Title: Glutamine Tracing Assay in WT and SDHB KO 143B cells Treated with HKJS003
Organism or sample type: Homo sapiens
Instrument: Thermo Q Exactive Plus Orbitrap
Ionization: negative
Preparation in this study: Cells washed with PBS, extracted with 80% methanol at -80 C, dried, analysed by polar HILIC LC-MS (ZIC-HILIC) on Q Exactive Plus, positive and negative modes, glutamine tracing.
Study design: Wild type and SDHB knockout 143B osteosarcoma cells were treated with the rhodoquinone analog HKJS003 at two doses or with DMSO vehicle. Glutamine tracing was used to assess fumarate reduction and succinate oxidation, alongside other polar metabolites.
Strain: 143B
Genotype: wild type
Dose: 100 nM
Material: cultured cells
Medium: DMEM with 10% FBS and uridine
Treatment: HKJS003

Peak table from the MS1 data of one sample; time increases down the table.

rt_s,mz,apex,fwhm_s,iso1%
562,171.040,9.4e4,10,-
562,136.891,6.3e4,7,-
563,233.078,2.2e5,12,7
563,297.107,2.1e5,10,-
563,152.034,1.7e5,13,-
563,100.984,1.4e5,44,-
563,138.979,8.6e4,9,-
563,281.139,8.5e4,10,-
563,279.139,7.5e4,10,-
563,370.899,7.1e4,9,-
563,231.027,6.6e4,12,-
565,229.083,2.1e5,13,-
565,267.100,1.3e5,19,-
565,118.004,1.3e5,17,-
565,302.124,1.2e5,9,-
565,182.047,1.2e5,20,-
565,262.131,1.1e5,9,-
565,147.055,1.1e5,12,-
565,115.029,1.0e5,27,-
565,306.990,9.3e4,16,-
565,215.057,8.6e4,7,-
565,155.045,8.6e4,46,-
565,373.899,8.4e4,10,-
565,99.925,7.6e4,13,-
565,278.135,7.5e4,10,-
565,215.068,7.3e4,25,-
565,217.084,7.3e4,17,-
565,163.050,7.0e4,6,-
565,96.044,6.8e4,12,-
565,160.070,6.7e4,13,-
565,186.067,6.7e4,12,-
565,187.081,6.6e4,16,-
566,137.035,4.5e5,39,-
566,138.030,2.8e5,34,-
566,115.014,2.6e5,27,-
566,257.115,2.6e5,10,9
566,134.894,2.2e5,20,-
566,98.035,1.8e5,45,-
566,74.992,1.3e5,37,-
566,97.003,1.1e5,20,-
